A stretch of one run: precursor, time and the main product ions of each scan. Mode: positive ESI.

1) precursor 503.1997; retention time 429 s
102.066 <76>
120.080 <34>
124.080 <54>
130.064 <8>
133.085 <100>
144.076 <18>
146.093 <20>
155.099 <17>
159.092 <15>
166.090 <11>
170.060 <13>
177.112 <27>
233.165 <24>
245.186 <16>
261.160 <18>
287.204 <8>
306.160 <7>
503.200 <9>

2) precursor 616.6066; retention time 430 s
102.066 <38>
124.080 <42>
133.085 <100>
144.075 <18>
146.093 <29>
155.099 <38>
166.090 <19>
168.107 <19>
177.112 <73>
188.103 <16>
190.120 <9>
199.125 <27>
210.116 <13>
221.139 <29>
232.130 <12>
243.151 <12>
265.164 <15>
309.191 <8>

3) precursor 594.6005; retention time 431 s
102.066 <59>
117.089 <13>
124.079 <56>
133.085 <100>
144.076 <19>
146.093 <35>
155.098 <30>
166.090 <14>
168.107 <20>
177.112 <86>
199.126 <14>
210.117 <15>
221.139 <32>
232.130 <11>
243.151 <23>
265.164 <24>
276.153 <10>
449.193 <11>

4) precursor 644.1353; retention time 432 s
102.066 <29>
117.090 <8>
124.080 <39>
133.085 <100>
144.076 <9>
146.093 <28>
155.099 <30>
166.090 <10>
168.107 <14>
177.112 <58>
188.103 <9>
190.120 <8>
199.125 <25>
210.116 <7>
221.139 <31>
232.129 <9>
243.151 <17>
265.165 <16>

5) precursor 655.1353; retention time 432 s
102.066 <37>
117.091 <8>
124.080 <41>
133.085 <100>
144.076 <15>
146.093 <27>
155.098 <29>
166.090 <14>
168.107 <14>
177.112 <68>
188.103 <12>
190.120 <8>
199.125 <21>
210.116 <9>
221.139 <28>
232.130 <8>
243.151 <16>
265.165 <16>

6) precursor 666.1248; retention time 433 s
102.066 <30>
117.090 <8>
124.080 <40>
133.085 <100>
144.077 <19>
146.093 <29>
155.099 <26>
166.090 <21>
168.107 <15>
177.112 <66>
188.103 <19>
199.125 <20>
210.117 <15>
221.139 <30>
232.130 <14>
243.152 <17>
265.165 <16>
666.123 <18>

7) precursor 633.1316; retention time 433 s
102.066 <27>
117.090 <9>
124.080 <41>
133.085 <100>
144.077 <7>
146.093 <26>
155.099 <30>
168.106 <13>
177.113 <64>
188.103 <8>
190.120 <8>
199.126 <25>
210.117 <7>
212.132 <6>
221.139 <25>
243.151 <24>
265.163 <17>
309.190 <6>

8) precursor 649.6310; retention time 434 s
102.066 <26>
124.080 <46>
131.069 <10>
133.085 <100>
144.076 <20>
146.093 <29>
155.098 <28>
166.090 <18>
168.107 <19>
177.112 <68>
188.104 <17>
190.120 <11>
199.126 <28>
221.139 <25>
232.129 <11>
243.151 <15>
265.165 <16>
339.047 <12>

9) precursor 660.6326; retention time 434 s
102.066 <32>
117.091 <11>
124.080 <37>
133.085 <100>
144.077 <20>
146.093 <27>
155.098 <27>
166.090 <22>
168.107 <14>
177.112 <76>
188.103 <21>
190.121 <11>
199.125 <23>
210.117 <17>
221.138 <35>
232.129 <13>
243.152 <16>
265.165 <13>

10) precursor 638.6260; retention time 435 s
102.066 <34>
124.080 <38>
133.086 <100>
144.077 <17>
146.093 <35>
155.098 <25>
166.090 <23>
168.108 <12>
177.113 <54>
188.103 <12>
193.111 <9>
199.125 <15>
210.114 <9>
221.138 <36>
232.129 <22>
243.151 <13>
265.164 <19>
637.107 <8>

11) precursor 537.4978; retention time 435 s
102.066 <52>
124.080 <59>
131.070 <5>
133.085 <100>
134.089 <7>
144.076 <10>
146.093 <36>
155.098 <36>
166.090 <13>
168.107 <16>
177.112 <69>
188.103 <8>
190.120 <8>
199.126 <22>
210.116 <8>
221.139 <30>
243.151 <13>
265.165 <12>

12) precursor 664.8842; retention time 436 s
102.066 <34>
117.090 <9>
124.080 <45>
131.070 <8>
133.085 <100>
144.077 <11>
146.093 <30>
155.098 <30>
166.090 <8>
168.107 <17>
177.112 <69>
188.103 <12>
190.120 <9>
199.125 <26>
221.138 <37>
243.152 <15>
265.165 <16>
309.191 <11>

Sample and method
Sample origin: Photorhabdus or Xenorhabdus
MS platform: impact
Preparation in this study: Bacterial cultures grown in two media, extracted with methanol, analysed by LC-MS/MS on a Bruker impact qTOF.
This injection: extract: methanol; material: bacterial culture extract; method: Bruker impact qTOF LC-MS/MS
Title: PhotoXeno Thai screen
Tags: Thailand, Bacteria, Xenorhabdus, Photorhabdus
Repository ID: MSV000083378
